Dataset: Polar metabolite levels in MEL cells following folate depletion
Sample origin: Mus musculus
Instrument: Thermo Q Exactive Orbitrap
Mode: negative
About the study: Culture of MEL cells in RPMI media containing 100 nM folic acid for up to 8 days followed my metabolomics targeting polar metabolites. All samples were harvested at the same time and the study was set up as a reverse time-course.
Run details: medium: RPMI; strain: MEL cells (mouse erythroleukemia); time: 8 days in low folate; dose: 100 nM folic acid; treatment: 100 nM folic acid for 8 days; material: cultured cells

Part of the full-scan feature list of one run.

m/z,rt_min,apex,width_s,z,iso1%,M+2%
176.029,19.67,3.3e4,19,-,-,-
264.876,19.67,2.9e4,7,-,-,-
99.020,19.67,2.9e4,10,-,-,-
406.825,19.67,2.7e4,12,-,-,-
466.763,19.70,1.6e5,12,-,-,-
166.055,19.70,1.4e5,30,-,-,-
298.877,19.70,1.1e5,20,-,-,-
626.698,19.70,6.8e4,6,-,-,-
306.868,19.70,6.3e4,9,-,-,-
324.857,19.70,6.1e4,12,-,-,-
198.963,19.70,6.0e4,16,-,-,-
364.850,19.70,5.8e4,15,-,-,-
686.663,19.70,5.3e4,6,-,-,-
358.858,19.70,4.6e4,15,-,-,-
146.025,19.70,4.6e4,25,-,-,-
145.015,19.70,3.4e4,23,-,-,-
108.046,19.70,3.1e4,16,-,-,-
308.883,19.70,3.0e4,9,-,-,-
144.067,19.70,2.7e4,6,-,-,-
104.036,19.70,2.6e4,18,-,-,-
586.704,19.72,1.7e5,9,-,-,-
180.953,19.72,1.6e5,19,-,-,-
564.723,19.72,1.4e5,10,-,-,-
404.827,19.72,1.3e5,15,-,-,-
724.619,19.72,7.8e4,7,-,-,-
588.702,19.72,7.0e4,7,-,-,-
604.676,19.72,6.3e4,12,-,-,-
456.778,19.72,5.7e4,22,-,-,-
566.721,19.72,5.0e4,7,-,-,-
522.729,19.72,4.8e4,9,-,-,-
402.790,19.72,3.2e4,10,-,-,-
360.827,19.72,2.7e4,7,-,-,-
158.083,19.72,2.7e4,9,-,-,-
520.732,19.74,1.5e5,12,-,-,-
282.888,19.74,1.5e5,23,-,-,-
602.678,19.74,1.4e5,12,-,-,-
444.782,19.74,6.8e4,15,-,-,-
846.560,19.74,5.7e4,6,-,-,-
360.838,19.74,4.3e4,10,-,-,-
504.783,19.74,3.7e4,13,-,-,-
442.784,19.77,2.1e5,13,-,-,-
236.919,19.77,9.1e4,22,-,-,-
362.797,19.77,7.9e4,20,-,-,-
382.845,19.77,7.9e4,20,-,-,-
538.704,19.77,7.3e4,13,-,-,-
280.851,19.77,7.1e4,22,-,-,-
740.592,19.77,6.8e4,12,-,-,-
194.908,19.77,6.6e4,20,-,-,-
224.884,19.77,6.2e4,20,-,-,-
878.506,19.77,5.9e4,13,-,-,-
154.909,19.77,5.5e4,9,-,-,-
542.739,19.77,5.4e4,10,-,-,-
184.936,19.77,5.2e4,25,-,-,-
163.951,19.77,4.5e4,31,-,-,-
720.609,19.77,4.4e4,23,-,-,-
622.650,19.77,3.4e4,13,-,-,-
580.697,19.79,2.1e5,13,-,-,-
536.705,19.79,1.8e5,15,-,-,-
718.611,19.79,9.4e4,17,-,-,-
680.656,19.79,9.3e4,9,-,-,-
238.898,19.79,8.2e4,23,-,-,-
116.919,19.79,7.6e4,12,-,-,-
702.638,19.79,6.2e4,16,-,-,-
880.505,19.79,4.9e4,9,-,-,-
361.802,19.79,4.9e4,7,-,-,-
459.760,19.79,4.5e4,12,-,-,-
858.525,19.79,4.0e4,9,-,-,-
420.817,19.79,4.0e4,10,-,-,-
135.945,19.79,3.6e4,15,-,-,-
376.801,19.79,3.0e4,9,-,-,-
86.025,19.79,2.8e4,16,-,-,-
120.973,19.82,4.0e5,83,-,-,-
618.654,19.82,1.8e5,19,-,-,-
156.920,19.82,1.0e5,10,-,-,-
582.695,19.82,9.2e4,12,-,-,-
285.855,19.82,9.2e4,20,-,-,-
756.568,19.82,7.0e4,19,-,-,-
119.961,19.82,5.9e4,13,-,-,-
220.778,19.82,2.6e4,12,-,-,-
520.757,19.84,1.6e5,19,-,-,-
418.764,19.84,8.3e4,17,-,-,-
894.480,19.84,6.6e4,19,-,-,-
620.716,19.84,6.5e4,14,-,-,-
203.909,19.84,6.5e4,19,-,-,-
600.666,19.84,5.9e4,13,-,-,-
376.812,19.84,5.8e4,17,-,-,-
299.866,19.84,5.3e4,22,-,-,-
676.620,19.84,4.6e4,13,-,-,-
896.479,19.84,4.5e4,31,-,-,-
236.981,19.84,4.4e4,23,-,-,-
690.595,19.84,3.8e4,20,-,-,-
758.631,19.84,3.7e4,13,-,-,-
161.017,19.84,3.3e4,35,-,-,-
820.567,19.84,3.3e4,6,-,-,-
143.072,19.84,3.1e4,36,-,-,-
696.599,19.84,2.5e4,16,-,-,-
420.801,19.87,5.3e5,22,1,6,29
398.819,19.87,4.7e5,23,-,-,-
596.670,19.87,4.0e5,20,1,10,45
177.932,19.87,3.2e5,29,-,-,-
116.964,19.87,2.8e5,34,-,-,-
232.906,19.87,2.7e5,37,-,-,-
196.927,19.87,2.4e5,23,-,-,-
199.909,19.87,2.4e5,28,-,-,-
262.904,19.87,2.2e5,25,-,-,-
114.981,19.87,2.2e5,32,-,-,-
574.688,19.87,2.1e5,20,-,-,-
552.679,19.87,1.7e5,22,-,-,-
460.755,19.87,1.6e5,17,-,-,-
158.971,19.87,1.6e5,29,-,-,-
256.871,19.87,1.5e5,22,-,-,-
236.872,19.87,1.4e5,26,-,-,-
400.817,19.87,1.3e5,25,-,-,-
154.922,19.87,1.1e5,25,-,-,-
318.865,19.87,1.1e5,23,-,-,-
558.715,19.87,1.0e5,16,-,-,-
117.001,19.87,1.0e5,31,-,-,-
736.583,19.87,9.6e4,17,-,-,-
620.652,19.87,9.6e4,20,-,-,-
176.939,19.87,7.1e4,41,-,-,-
560.713,19.87,6.6e4,10,-,-,-
214.937,19.87,5.8e4,28,-,-,-
316.850,19.87,5.2e4,29,-,-,-
638.624,19.87,4.8e4,20,-,-,-
836.543,19.87,4.8e4,19,-,-,-
418.822,19.87,4.6e4,19,-,-,-
758.568,19.87,4.6e4,19,-,-,-
796.587,19.87,4.5e4,22,-,-,-
377.776,19.87,4.5e4,23,-,-,-
132.937,19.87,4.1e4,32,-,-,-
682.654,19.87,3.5e4,9,-,-,-
423.768,19.87,3.0e4,12,-,-,-
254.872,19.89,4.9e5,25,-,-,-
458.758,19.89,4.6e5,20,-,-,-
300.860,19.89,2.6e5,26,-,-,-
98.949,19.89,1.5e5,13,-,-,-
734.584,19.89,1.1e5,16,-,-,-
200.910,19.89,1.1e5,23,-,-,-
696.629,19.89,1.1e5,17,-,-,-
440.772,19.89,1.1e5,16,-,-,-
360.863,19.89,9.9e4,19,-,-,-
154.909,19.89,9.3e4,23,-,-,-
174.925,19.89,7.7e4,32,-,-,-
834.542,19.89,7.6e4,10,-,-,-
658.672,19.89,7.6e4,19,-,-,-
500.710,19.89,7.4e4,23,-,-,-
97.984,19.89,7.0e4,35,-,-,-
912.452,19.89,6.2e4,17,-,-,-
179.930,19.89,6.0e4,20,-,-,-
856.525,19.89,5.1e4,22,-,-,-
223.889,19.89,4.9e4,20,-,-,-
910.454,19.89,4.9e4,22,-,-,-
198.924,19.89,4.0e4,26,-,-,-
160.882,19.89,3.7e4,29,-,-,-
238.876,19.89,3.4e4,13,-,-,-
224.890,19.89,3.2e4,16,-,-,-
240.858,19.91,3.8e5,22,-,-,-
612.646,19.91,3.7e5,19,-,-,-
476.729,19.91,3.3e5,19,-,-,-
634.628,19.91,2.7e5,17,-,-,-
538.729,19.91,2.1e5,19,-,-,-
614.644,19.91,2.0e5,20,-,-,-
296.825,19.91,1.5e5,23,-,-,-
652.599,19.91,1.5e5,15,-,-,-
568.655,19.91,1.5e5,16,-,-,-
334.839,19.91,1.3e5,22,-,-,-
712.602,19.91,1.3e5,17,-,-,-
516.683,19.91,1.1e5,19,-,-,-
115.976,19.91,9.0e4,28,-,-,-
150.947,19.91,8.7e4,35,-,-,-
392.786,19.91,8.2e4,20,-,-,-
158.912,19.91,7.7e4,28,-,-,-
357.796,19.91,7.2e4,12,-,-,-
188.903,19.91,6.9e4,26,-,-,-
874.497,19.91,6.8e4,17,-,-,-
698.628,19.91,6.5e4,19,-,-,-
774.540,19.91,6.4e4,19,-,-,-
234.904,19.91,6.3e4,17,-,-,-
540.727,19.91,5.9e4,16,-,-,-
370.806,19.91,5.1e4,23,-,-,-
812.561,19.91,4.9e4,10,-,-,-
790.514,19.91,4.5e4,20,-,-,-
518.737,19.91,3.7e4,25,-,-,-
577.691,19.91,3.4e4,12,-,-,-
158.918,19.91,2.9e4,12,-,-,-
536.731,19.94,4.1e5,19,-,-,-
301.829,19.94,2.1e5,16,-,-,-
650.601,19.94,2.1e5,17,-,-,-
314.852,19.94,2.0e5,28,-,-,-
378.770,19.94,1.5e5,23,-,-,-
636.626,19.94,1.4e5,20,-,-,-
750.561,19.94,1.2e5,16,-,-,-
396.798,19.94,1.1e5,28,-,-,-
134.971,19.94,1.0e5,29,-,-,-
676.646,19.94,1.0e5,16,-,-,-
570.652,19.94,9.0e4,19,-,-,-
872.499,19.94,8.9e4,17,-,-,-
303.827,19.94,8.7e4,10,-,-,-
772.543,19.94,8.2e4,19,-,-,-
252.893,19.94,8.1e4,23,-,-,-
